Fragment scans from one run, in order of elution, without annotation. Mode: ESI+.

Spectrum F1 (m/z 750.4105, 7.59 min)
Ion m/z      norm. int. %
709.382      100
710.385      48
711.381      52
712.382      24
713.388      4

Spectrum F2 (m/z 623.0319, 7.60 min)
Ion m/z      norm. int. %
289.931      7
290.917      5
331.944      11
351.949      10
353.946      7
373.957      5
393.963      24
395.958      5
413.971      12
415.966      14
455.983      21
457.979      8
475.990      23
477.985      36
540.003      100
541.006      9
558.015      36
623.031      91

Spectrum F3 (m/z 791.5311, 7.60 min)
Ion m/z      norm. int. %
311.248      1
333.232      1
339.276      1
447.271      1
465.281      1
481.275      1
509.269      12
510.269      4
533.263      1
537.301      8
538.309      1
615.496      5
616.502      1
657.509      1
787.489      2
788.501      6
789.501      2
791.531      100

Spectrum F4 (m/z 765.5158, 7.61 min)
Ion m/z      norm. int. %
237.207      2
311.249      13
312.254      4
339.280      12
483.253      6
484.258      2
487.287      2
509.267      8
510.270      2
511.286      13
537.295      2
575.506      11
576.510      2
589.480      6
590.481      3
762.485      1
763.533      3
765.517      100

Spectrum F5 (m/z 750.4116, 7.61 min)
Ion m/z      norm. int. %
339.281      3
693.353      4
709.382      100
710.384      49
711.383      57
712.379      21

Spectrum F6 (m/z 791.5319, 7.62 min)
Ion m/z      norm. int. %
159.006      1
199.002      1
465.279      1
481.279      1
509.268      16
510.274      4
511.276      1
537.301      9
538.304      2
539.304      1
615.498      5
616.504      2
617.503      1
657.510      1
787.498      1
788.499      4
789.504      1
791.532      100

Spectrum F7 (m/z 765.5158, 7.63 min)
Ion m/z      norm. int. %
237.205      2
311.246      14
312.254      3
339.280      10
483.255      10
484.255      4
509.267      4
510.269      2
511.286      6
512.285      3
537.295      6
538.311      2
575.503      6
576.510      2
589.481      6
762.481      3
763.536      5
765.516      100

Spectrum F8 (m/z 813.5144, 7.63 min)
Ion m/z      norm. int. %
144.961      2
160.959      2
167.034      3
220.983      3
225.019      3
239.080      3
284.994      2
299.048      4
299.180      4
327.212      2
355.060      8
531.248      13
532.254      3
559.285      12
560.291      3
742.534      2
795.504      3
813.514      100

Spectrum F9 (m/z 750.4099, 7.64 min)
Ion m/z      norm. int. %
194.983      4
709.382      100
710.386      50
711.383      59
712.383      22
713.387      6

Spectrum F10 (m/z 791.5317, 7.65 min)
Ion m/z      norm. int. %
194.983      1
199.001      1
339.278      2
481.268      1
505.234      1
509.270      15
510.271      4
511.284      2
527.280      1
534.272      1
537.302      7
538.309      2
615.494      5
616.501      3
787.496      3
788.500      10
789.504      4
791.530      100

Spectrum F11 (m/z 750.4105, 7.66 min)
Ion m/z      norm. int. %
709.383      100
710.384      44
711.383      50
712.385      20
713.389      4

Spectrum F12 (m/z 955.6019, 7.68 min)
Ion m/z      norm. int. %
313.258      1
361.066      2
511.287      4
537.302      1
617.510      2
673.342      4
699.366      2
700.366      1
787.502      3
791.533      19
792.532      7
793.549      31
794.549      14
795.560      2
813.512      3
952.561      1
955.603      100

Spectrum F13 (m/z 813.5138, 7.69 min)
Ion m/z      norm. int. %
327.211      3
339.279      4
355.064      4
531.256      14
532.252      8
559.286      10
560.295      3
813.511      100

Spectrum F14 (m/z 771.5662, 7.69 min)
Ion m/z      norm. int. %
97.070       4
107.056      4
109.072      3
239.221      9
247.222      3
265.239      9
311.248      14
312.250      4
313.263      100
314.266      28
339.278      80
340.284      20
575.500      6
576.505      5
577.517      46
578.519      24
579.524      5

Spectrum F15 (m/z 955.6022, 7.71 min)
Ion m/z      norm. int. %
339.276      2
361.071      1
511.283      3
512.290      1
537.299      2
617.510      3
673.341      5
674.348      1
699.367      1
791.540      4
792.534      1
793.548      24
794.553      11
795.552      4
796.557      1
952.569      1
955.601      100

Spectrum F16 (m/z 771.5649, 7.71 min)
Ion m/z      norm. int. %
95.056       4
109.071      3
239.222      6
265.239      7
311.249      3
313.262      100
314.267      24
339.280      63
340.281      17
575.502      3
577.517      42
578.522      16
579.526      5

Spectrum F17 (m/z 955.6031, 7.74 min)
Ion m/z      norm. int. %
339.285      2
340.281      2
361.060      1
362.068      1
511.288      3
673.341      4
699.353      1
792.532      1
793.546      21
794.550      11
795.556      3
955.604      100

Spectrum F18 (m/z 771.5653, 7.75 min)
Ion m/z      norm. int. %
81.038       4
149.109      4
239.219      8
247.225      4
265.236      7
266.238      6
309.270      4
311.245      7
313.262      100
314.263      13
339.279      89
340.283      26
523.323      6
563.501      4
577.516      48
578.518      16
580.530      4
769.549      5

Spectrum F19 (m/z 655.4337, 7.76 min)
Ion m/z      norm. int. %
228.131      3
255.119      3
283.251      3
319.216      4
417.234      4
443.287      6
445.268      34
446.270      14
460.291      100
461.294      35
462.300      7
655.435      99

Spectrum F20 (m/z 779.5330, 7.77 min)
Ion m/z      norm. int. %
339.277      3
355.062      4
495.292      15
496.294      4
497.270      12
498.269      3
523.320      6
537.301      5
603.500      3
777.553      93
779.532      100

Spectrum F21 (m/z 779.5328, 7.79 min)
Ion m/z      norm. int. %
355.060      4
495.290      15
496.289      4
497.267      12
511.284      3
523.322      8
537.302      6
603.496      5
777.552      100
779.534      86

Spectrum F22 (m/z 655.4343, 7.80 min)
Ion m/z      norm. int. %
283.250      3
311.280      4
445.266      31
446.271      8
460.290      84
461.294      27
462.302      8
655.435      100

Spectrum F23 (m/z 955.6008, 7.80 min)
Ion m/z      norm. int. %
325.271      1
339.281      2
511.288      4
537.303      3
617.505      2
673.337      2
674.345      2
778.551      3
793.548      24
794.550      11
795.551      3
796.560      2
827.508      2
955.602      100

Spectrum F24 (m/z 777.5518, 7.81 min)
Ion m/z      norm. int. %
127.013      1
237.209      1
311.246      3
313.264      1
339.277      3
355.065      2
359.017      1
495.290      16
496.290      7
497.268      4
511.296      2
523.323      7
524.324      4
537.304      2
603.493      2
615.499      2
775.509      1
777.551      100

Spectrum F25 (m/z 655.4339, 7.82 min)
Ion m/z      norm. int. %
193.065      5
269.234      4
283.251      7
311.286      5
360.183      5
417.253      5
445.268      29
446.273      7
460.291      84
461.293      31
462.292      9
653.478      5
655.434      100

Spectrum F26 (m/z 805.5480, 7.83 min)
Ion m/z      norm. int. %
481.271      2
509.266      9
510.273      2
519.252      2
520.259      3
523.288      4
524.287      2
537.298      4
538.307      2
551.318      6
629.507      5
630.522      2
751.532      3
752.534      2
801.514      4
802.518      12
803.518      7
805.548      100

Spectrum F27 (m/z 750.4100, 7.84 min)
Ion m/z      norm. int. %
709.382      100
710.385      45
711.381      55
712.384      22

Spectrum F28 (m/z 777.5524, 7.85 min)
Ion m/z      norm. int. %
311.243      2
325.262      3
339.284      3
355.057      4
483.255      4
495.288      12
496.295      6
497.269      17
498.286      2
523.320      5
524.330      2
537.301      4
563.508      2
603.525      2
604.509      3
615.496      4
775.495      5
777.552      100

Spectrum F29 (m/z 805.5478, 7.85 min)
Ion m/z      norm. int. %
199.003      2
509.266      11
510.269      3
523.291      4
524.285      2
537.299      2
538.292      2
551.315      7
552.319      1
559.281      2
629.508      4
630.511      2
751.529      3
752.553      1
801.516      3
802.516      13
803.518      5
805.549      100

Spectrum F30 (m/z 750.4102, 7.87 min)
Ion m/z      norm. int. %
709.382      100
710.387      51
711.383      57
712.384      20
713.393      3

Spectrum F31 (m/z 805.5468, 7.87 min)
Ion m/z      norm. int. %
226.936      1
506.233      1
509.271      12
510.278      3
511.278      1
523.285      2
523.317      2
524.283      1
537.300      2
551.313      5
552.325      3
629.515      5
630.509      1
672.523      1
801.509      4
802.513      10
803.521      4
805.548      100

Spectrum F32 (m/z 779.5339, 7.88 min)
Ion m/z      norm. int. %
311.249      4
495.292      10
497.271      4
523.323      6
777.551      100
779.533      47

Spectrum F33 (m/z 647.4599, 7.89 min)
Ion m/z      norm. int. %
147.091      9
189.144      4
291.103      8
292.103      3
329.157      3
347.168      13
348.173      5
385.217      3
423.218      2
441.286      14
442.292      4
591.393      5
608.420      7
609.421      7
645.350      3
645.500      2
647.459      100

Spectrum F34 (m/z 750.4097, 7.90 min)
Ion m/z      norm. int. %
709.383      100
710.386      48
711.383      54
712.386      22
713.389      3

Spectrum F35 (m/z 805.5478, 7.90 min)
Ion m/z      norm. int. %
353.294      1
481.277      1
482.275      1
509.270      9
510.272      3
511.278      1
523.292      2
524.338      1
537.300      1
551.320      6
552.323      2
629.514      4
630.516      2
631.521      1
802.518      3
803.515      1
803.562      1
805.548      100

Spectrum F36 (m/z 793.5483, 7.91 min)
Ion m/z      norm. int. %
313.263      1
339.279      4
340.285      1
467.298      1
483.292      2
509.304      1
511.285      13
512.289      3
537.302      6
538.300      2
539.305      1
603.531      1
617.514      4
618.522      2
659.533      1
790.506      1
791.525      1
793.548      100

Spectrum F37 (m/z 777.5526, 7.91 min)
Ion m/z      norm. int. %
123.090      6
145.024      4
299.052      6
311.243      10
353.296      6
355.057      11
371.086      4
495.289      18
496.304      8
497.270      4
523.320      7
551.313      5
589.514      4
775.498      5
777.553      100

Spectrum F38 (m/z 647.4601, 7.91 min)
Ion m/z      norm. int. %
147.092      10
161.112      3
189.142      3
291.101      11
292.107      4
347.166      17
348.173      5
349.177      3
385.228      4
403.230      2
423.200      2
441.288      18
442.286      7
591.389      6
592.397      3
608.409      9
645.529      2
647.459      100

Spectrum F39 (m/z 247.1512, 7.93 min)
Ion m/z      norm. int. %
83.027       3
107.030      7
120.051      4
124.060      100
148.062      30
154.049      4
165.093      10

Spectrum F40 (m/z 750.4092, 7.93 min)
Ion m/z      norm. int. %
709.383      100
710.385      55
711.383      59
712.383      24
713.385      3

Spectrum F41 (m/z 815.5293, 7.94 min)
Ion m/z      norm. int. %
160.960      1
301.199      1
327.214      2
339.279      6
475.304      1
515.314      1
533.267      16
534.270      5
535.280      2
537.302      12
538.304      4
559.286      8
560.286      4
603.532      1
643.526      2
644.523      1
797.518      2
815.529      100

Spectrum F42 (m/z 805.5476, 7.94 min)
Ion m/z      norm. int. %
509.269      19
510.281      4
551.316      14
552.319      4
629.518      4
630.519      3
802.511      6
805.548      100

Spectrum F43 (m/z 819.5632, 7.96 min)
Ion m/z      norm. int. %
327.220      1
509.306      3
533.266      7
534.271      4
537.302      20
538.309      6
539.313      1
559.285      4
560.287      2
643.528      4
644.545      1
815.531      14
816.531      39
817.535      13
819.562      100

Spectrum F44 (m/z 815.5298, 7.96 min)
Ion m/z      norm. int. %
199.001      1
220.987      1
301.200      2
327.218      3
339.280      5
340.284      2
509.311      1
533.267      17
534.273      5
537.303      18
538.305      3
541.272      1
559.284      9
560.288      3
603.538      2
643.528      3
797.507      2
815.531      100

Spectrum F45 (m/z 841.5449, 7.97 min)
Ion m/z      norm. int. %
220.987      2
327.223      4
339.280      3
559.283      28
560.283      8
561.291      1
823.532      2
838.353      1
841.544      100

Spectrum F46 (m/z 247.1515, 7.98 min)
Ion m/z      norm. int. %
83.026       4
107.031      9
124.059      100
125.065      9
148.064      21
165.092      11
189.096      4

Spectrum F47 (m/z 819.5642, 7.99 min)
Ion m/z      norm. int. %
339.281      2
509.304      3
533.269      7
534.269      5
537.300      22
538.309      4
559.286      4
560.292      2
643.523      4
644.531      1
815.530      14
816.531      48
817.535      13
819.562      100

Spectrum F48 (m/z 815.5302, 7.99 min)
Ion m/z      norm. int. %
265.241      1
327.216      2
339.275      5
340.283      2
449.283      1
509.304      1
533.268      15
534.270      3
535.273      1
537.301      13
538.302      2
559.284      8
560.286      2
603.537      2
643.534      3
797.518      2
798.517      1
815.530      100

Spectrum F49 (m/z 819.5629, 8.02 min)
Ion m/z      norm. int. %
339.280      1
361.265      1
509.303      2
533.267      4
534.268      2
537.301      19
538.305      6
539.307      2
559.285      3
560.295      2
643.526      4
644.529      2
815.529      8
816.536      23
817.538      6
819.563      100

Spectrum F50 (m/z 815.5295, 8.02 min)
Ion m/z      norm. int. %
160.958      2
279.031      2
339.280      13
340.285      2
493.317      1
509.306      3
533.269      18
534.274      4
537.301      27
538.300      8
559.287      6
560.286      2
577.512      1
603.539      4
643.527      5
644.536      2
797.506      1
815.529      100

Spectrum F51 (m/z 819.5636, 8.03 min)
Ion m/z      norm. int. %
327.217      1
339.278      1
493.313      1
509.301      2
533.267      3
534.275      3
535.267      1
537.302      20
538.306      6
539.310      1
559.284      2
560.287      1
643.527      5
644.532      2
815.530      5
816.533      19
817.539      5
819.563      100

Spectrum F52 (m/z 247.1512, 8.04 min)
Ion m/z      norm. int. %
107.032      11
124.060      100
125.063      5
148.062      29
165.091      10
189.094      4

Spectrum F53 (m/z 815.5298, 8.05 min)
Ion m/z      norm. int. %
220.986      2
265.243      2
339.279      14
340.282      5
353.293      2
354.299      3
533.267      16
534.265      5
537.301      29
538.302      10
559.283      9
560.290      2
603.531      3
618.550      2
643.524      5
644.531      2
797.523      2
815.529      100

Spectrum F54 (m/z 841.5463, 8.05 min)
Ion m/z      norm. int. %
327.218      4
339.286      3
559.284      23
560.286      7
561.290      2
823.538      3
841.546      100

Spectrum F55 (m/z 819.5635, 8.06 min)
Ion m/z      norm. int. %
509.306      2
533.266      9
534.270      4
535.273      2
537.301      20
538.303      5
539.309      2
559.285      3
560.285      3
643.527      5
644.540      2
815.527      11
816.532      42
817.539      11
819.562      100

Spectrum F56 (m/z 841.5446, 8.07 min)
Ion m/z      norm. int. %
327.218      3
339.282      3
541.274      2
559.286      19
560.289      6
841.547      100

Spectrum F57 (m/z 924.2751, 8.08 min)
Ion m/z      norm. int. %
223.047      21
281.035      9
284.997      23
297.071      10
299.049      37
300.050      10
341.009      9
355.061      100
356.062      32
357.060      23
359.021      45
360.020      15
371.093      44
372.090      21
373.083      11
429.083      36
430.083      15
445.113      14

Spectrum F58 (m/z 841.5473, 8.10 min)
Ion m/z      norm. int. %
220.989      1
327.217      3
339.281      2
475.305      1
541.268      2
559.283      22
560.289      7
561.295      1
573.301      1
823.533      2
841.546      100

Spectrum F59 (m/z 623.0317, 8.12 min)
Ion m/z      norm. int. %
287.933      5
289.932      8
311.939      5
331.944      13
351.951      9
353.945      6
393.964      17
413.967      13
415.965      10
455.982      18
457.978      5
475.989      20
477.985      36
478.983      7
540.004      100
541.007      10
558.016      32
623.030      78

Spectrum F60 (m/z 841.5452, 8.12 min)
Ion m/z      norm. int. %
160.961      2
279.033      1
327.218      4
328.225      2
541.270      1
559.283      22
560.288      6
561.279      1
823.538      2
824.549      1
838.359      1
841.544      100

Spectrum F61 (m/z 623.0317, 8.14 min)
Ion m/z      norm. int. %
269.923      6
289.930      7
290.913      6
329.948      6
331.943      13
351.951      8
373.956      4
393.965      27
413.970      11
415.965      9
455.981      17
457.981      6
475.989      26
477.984      35
540.004      100
541.007      8
558.015      32
623.033      92

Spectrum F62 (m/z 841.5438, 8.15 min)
Ion m/z      norm. int. %
220.984      2
313.265      2
327.213      4
339.271      2
545.268      3
559.284      22
560.282      6
779.571      6
780.574      3
781.562      2
841.546      100

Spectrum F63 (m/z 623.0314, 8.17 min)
Ion m/z      norm. int. %
289.932      6
291.924      5
311.933      5
331.942      12
339.280      11
351.949      9
353.949      5
393.963      24
413.970      17
415.964      18
455.981      26
457.977      6
475.990      21
477.985      40
540.004      100
541.005      7
558.014      42
623.031      96

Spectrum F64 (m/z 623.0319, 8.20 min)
Ion m/z      norm. int. %
289.932      6
311.938      5
331.943      12
333.936      5
339.279      17
351.951      6
373.959      7
393.963      25
413.970      16
415.968      11
455.983      21
457.978      7
475.989      17
477.985      37
540.004      100
541.008      10
558.015      29
623.031      93

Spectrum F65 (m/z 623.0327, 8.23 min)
Ion m/z      norm. int. %
125.964      6
265.239      6
289.930      9
290.915      6
331.945      15
339.280      24
393.964      20
413.974      13
415.967      12
455.981      11
457.977      6
475.990      22
477.985      42
540.004      100
541.008      10
558.015      30
603.537      8
623.031      81

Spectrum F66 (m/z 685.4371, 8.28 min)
Ion m/z      norm. int. %
553.328      1
685.437      100

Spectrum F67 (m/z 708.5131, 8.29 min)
Ion m/z      norm. int. %
439.200      11
440.198      4
495.263      81
496.262      22
497.276      6
551.328      100
552.333      26
553.330      7
607.391      81
608.394      32
609.395      6
610.388      3
663.457      61
664.456      40
665.459      13

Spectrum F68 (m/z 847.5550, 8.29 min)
Ion m/z      norm. int. %
339.278      6
355.057      4
497.305      10
523.323      6
779.567      100
780.570      58
781.573      15
782.590      4
845.527      5

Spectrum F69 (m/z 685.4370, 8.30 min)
Ion m/z      norm. int. %
685.437      100

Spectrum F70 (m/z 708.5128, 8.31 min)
Ion m/z      norm. int. %
439.198      14
440.198      5
495.263      79
496.267      28
497.267      6
551.325      93
552.331      34
553.328      9
607.389      100
608.392      44
609.407      10
663.454      59
664.456      27
665.458      7

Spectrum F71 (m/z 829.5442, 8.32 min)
Ion m/z      norm. int. %
165.092      5
301.199      3
313.264      1
341.234      1
353.288      2
515.258      1
533.266      15
534.270      4
535.273      2
537.304      2
538.308      1
551.315      4
573.299      8
574.306      3
811.532      1
829.545      100

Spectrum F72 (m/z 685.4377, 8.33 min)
Ion m/z      norm. int. %
685.338      1
685.437      100

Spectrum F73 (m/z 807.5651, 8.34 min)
Ion m/z      norm. int. %
339.281      2
483.286      2
511.286      13
512.289      4
523.322      11
524.322      4
551.319      7
552.325      2
631.526      3
632.534      2
805.583      59
807.564      100

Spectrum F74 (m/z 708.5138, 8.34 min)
Ion m/z      norm. int. %
439.197      17
440.207      5
495.265      88
496.264      32
497.269      4
551.325      100
552.331      40
553.332      11
607.392      90
608.393      45
609.396      10
663.455      78
664.458      34
665.463      6

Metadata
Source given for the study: Skin microbe isolates
MS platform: impact HD
Study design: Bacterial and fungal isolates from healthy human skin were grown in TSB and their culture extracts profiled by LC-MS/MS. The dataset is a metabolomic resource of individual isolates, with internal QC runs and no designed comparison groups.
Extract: SPE HLB, 100% MeOH elution
Medium: TSB
Material: culture extract of skin isolate
Setting: human skin isolate
Project: Human Skin Microbiome Isolates
Accession: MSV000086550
